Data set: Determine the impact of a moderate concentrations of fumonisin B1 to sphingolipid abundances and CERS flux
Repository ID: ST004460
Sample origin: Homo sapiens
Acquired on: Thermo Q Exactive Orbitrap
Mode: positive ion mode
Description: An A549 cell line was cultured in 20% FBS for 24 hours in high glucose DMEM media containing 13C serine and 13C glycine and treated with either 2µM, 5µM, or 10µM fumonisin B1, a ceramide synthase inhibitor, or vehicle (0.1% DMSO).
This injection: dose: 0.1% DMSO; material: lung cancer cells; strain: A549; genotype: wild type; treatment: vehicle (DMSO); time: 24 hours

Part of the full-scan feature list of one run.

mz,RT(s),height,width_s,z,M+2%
1439.122,734,1.1e6,4,1,53
1428.078,734,1.1e6,5,1,64
1518.184,734,9.9e5,4,1,-
1521.204,734,8.0e5,5,-,-
817.589,734,6.8e5,7,-,-
569.300,734,6.1e5,300,-,-
1500.135,734,6.0e5,4,1,-
586.528,734,5.9e5,7,-,-
1497.154,734,4.6e5,7,-,-
1583.219,734,3.8e5,6,-,-
1527.155,734,3.6e5,7,-,-
1476.138,734,1.9e6,4,1,51
696.650,734,1.3e6,6,1,-
339.289,734,8.7e5,5,-,-
903.821,734,7.8e5,17,-,-
1434.090,734,6.3e5,3,1,100
1023.821,734,5.3e5,13,-,-
1576.251,734,3.8e5,5,-,-
828.642,735,1.5e6,6,-,-
1462.121,735,1.3e6,6,1,54
1446.130,735,1.1e6,4,1,-
1619.590,735,1.1e6,5,1,-
1471.093,735,1.1e6,7,1,-
1636.617,735,1.0e6,5,1,-
646.582,735,9.2e5,5,1,-
1446.087,735,6.2e5,8,1,-
462.298,735,5.7e5,5,-,-
1452.078,735,5.4e5,7,-,-
563.576,735,5.2e5,6,-,-
596.470,735,4.4e5,3,-,-
1437.102,735,3.7e5,4,-,-
574.535,735,3.0e5,3,-,-
332.320,735,2.0e6,4,1,-
797.652,735,1.2e6,7,1,-
1490.190,735,9.9e5,5,-,-
828.667,735,8.4e5,7,-,-
802.576,735,8.2e5,6,-,-
1520.201,735,7.6e5,6,-,-
661.613,735,6.3e5,10,-,-
1427.065,735,5.8e5,4,-,-
1633.607,735,5.6e5,5,-,-
1460.102,735,4.0e5,5,-,-
517.447,735,3.8e5,8,-,-
1454.096,736,1.6e6,4,1,-
376.395,736,1.3e6,14,-,-
364.261,736,9.7e5,7,-,-
865.642,736,6.1e5,10,-,-
489.415,736,4.9e5,19,-,-
1641.573,736,4.8e5,5,1,-
927.742,736,3.3e5,5,-,-
1533.202,736,1.3e6,6,-,-
902.817,736,9.9e5,21,-,-
563.540,736,9.4e5,5,-,-
1502.153,736,5.6e5,7,1,-
835.488,736,3.7e5,4,-,-
827.664,737,1.7e6,6,-,-
846.621,737,1.0e6,7,1,-
1474.109,737,9.6e5,7,-,-
531.462,737,8.2e5,11,-,-
808.621,737,7.7e5,9,1,-
503.431,737,4.1e5,6,-,-
1558.215,737,1.4e6,5,1,-
1491.194,737,1.0e6,5,-,-
1499.164,737,8.4e5,9,1,-
1456.105,737,7.9e5,10,-,-
1220.346,737,6.6e5,5,1,107
864.801,737,4.9e5,7,-,-
618.554,737,4.8e5,6,-,-
1608.230,737,3.5e5,3,-,-
772.612,738,1.8e6,3,-,-
884.614,738,9.4e5,8,1,-
1546.217,738,6.1e5,4,1,-
780.552,738,5.9e5,7,-,-
846.639,738,5.5e5,5,-,-
1496.144,738,4.4e5,4,-,-
630.554,738,1.2e6,7,-,-
784.561,738,1.0e6,3,1,-
564.544,738,5.0e5,4,-,-
549.488,738,4.2e5,5,-,-
1555.187,738,4.1e5,3,-,-
662.616,738,4.1e5,7,-,-
1497.960,738,3.8e5,3,1,-
875.648,739,1.1e6,9,-,-
792.554,739,1.1e6,6,1,-
617.551,739,1.1e6,6,-,-
1522.164,739,8.0e5,7,1,-
1474.158,739,7.0e5,5,1,-
1513.983,739,6.5e5,5,-,-
850.573,739,5.1e5,3,-,-
1431.097,739,4.5e5,6,-,-
1588.166,739,4.1e5,5,-,-
1515.991,739,3.4e5,5,1,-
912.648,739,1.5e6,5,1,-
953.837,739,1.1e6,30,-,-
1733.599,739,7.9e5,4,1,-
1589.173,739,7.5e5,3,-,-
1478.096,739,5.9e5,7,1,-
1465.138,739,5.2e5,14,-,-
1552.107,739,4.8e5,4,-,-
829.670,739,4.8e5,5,-,-
949.805,739,4.6e5,13,-,-
578.522,739,4.1e5,5,-,-
1612.224,739,3.6e5,2,1,-
321.174,739,3.1e5,32,-,-
850.634,740,1.8e6,15,-,-
1508.200,740,1.6e6,6,1,41
635.540,740,1.3e6,4,1,-
767.632,740,9.0e5,5,-,-
1546.118,740,7.6e5,6,1,92
1544.724,740,6.5e5,3,1,-
548.540,740,6.3e5,6,-,-
1750.628,740,5.8e5,3,-,-
1562.208,740,4.7e5,6,1,-
781.620,740,3.3e5,4,-,-
799.660,740,3.3e5,3,-,-
1409.054,741,1.5e6,5,1,48
587.540,741,1.4e6,6,1,-
741.562,741,1.1e6,8,-,-
1575.214,741,9.4e5,12,-,-
1539.769,741,5.1e5,3,-,-
692.634,741,4.7e5,22,-,-
439.203,741,2.1e6,4,1,-
579.535,741,1.4e6,5,1,-
1539.158,741,1.3e6,5,-,-
1490.152,741,1.2e6,4,1,70
1475.064,741,8.9e5,4,1,-
708.512,741,8.8e5,4,1,-
876.652,741,8.1e5,7,-,-
1536.135,741,6.4e5,16,1,-
1747.614,741,4.6e5,3,-,-
641.550,741,4.3e5,6,-,-
701.410,742,1.5e6,6,1,-
1498.162,742,1.3e6,5,-,-
1536.759,742,9.2e5,4,1,-
1553.784,742,8.6e5,3,-,-
934.369,742,6.8e5,4,-,-
1558.740,742,5.2e5,4,1,-
667.449,742,3.8e5,4,-,-
980.865,742,3.2e5,4,-,-
2005.376,742,1.9e6,3,1,110
327.078,742,1.7e6,4,-,-
1524.188,742,1.6e6,5,1,45
816.588,742,1.2e6,6,1,-
800.557,742,1.1e6,7,1,-
775.631,742,9.0e5,8,-,-
1457.055,742,7.1e5,3,1,-
1436.071,742,6.7e5,4,-,-
1363.859,742,6.5e5,4,1,-
1433.051,742,6.4e5,4,-,-
1447.031,742,5.8e5,3,1,89
781.586,742,5.7e5,9,-,-
1423.033,742,5.6e5,5,-,-
1501.080,742,3.7e5,6,1,-
1415.007,743,1.2e6,3,1,53
383.141,743,1.2e6,4,-,-
820.586,743,1.1e6,13,1,-
1134.788,743,7.9e5,5,1,-
1546.165,743,6.4e5,5,1,-
1552.169,743,6.0e5,7,1,-
910.630,743,5.8e5,7,-,-
537.536,743,4.1e5,12,-,-
844.621,743,3.4e5,6,-,-
1538.153,743,1.3e6,7,-,-
1534.216,743,1.2e6,4,1,-
1564.167,743,1.2e6,8,1,-
1512.138,743,1.1e6,6,-,-
1590.182,743,8.6e5,5,-,-
1526.093,743,7.8e5,6,1,-
793.704,743,7.6e5,5,-,-
766.613,743,7.3e5,4,-,-
361.274,743,7.0e5,5,-,-
796.523,743,4.3e5,3,-,-
1587.241,743,4.0e5,7,-,-
523.473,744,1.8e6,5,1,-
392.292,744,1.0e6,6,-,-
1546.262,744,7.5e5,4,1,-
807.635,744,6.6e5,9,-,-
790.514,744,5.0e5,3,-,-
2256.679,744,4.8e5,3,-,-
1512.222,744,3.6e5,4,-,-
816.692,744,1.1e6,6,1,-
1435.069,744,8.4e5,4,-,-
637.556,744,5.0e5,10,-,-
860.615,745,1.5e6,7,-,-
1262.058,745,1.4e6,3,1,39
558.509,745,1.1e6,5,1,-
484.282,745,7.6e5,4,-,-
1591.188,745,7.5e5,5,-,-
563.590,745,7.4e5,4,-,-
313.273,745,4.1e5,5,-,-
1522.118,745,1.8e6,6,1,81
621.592,745,1.6e6,4,1,-
784.622,745,9.2e5,5,1,-
1520.104,745,8.5e5,4,1,-
624.236,745,6.9e5,4,1,-
793.554,745,4.3e5,6,-,-
580.594,746,9.6e5,5,-,-
515.413,746,9.6e5,4,-,-
794.557,746,6.7e5,2,-,-
598.604,746,5.4e5,4,-,-
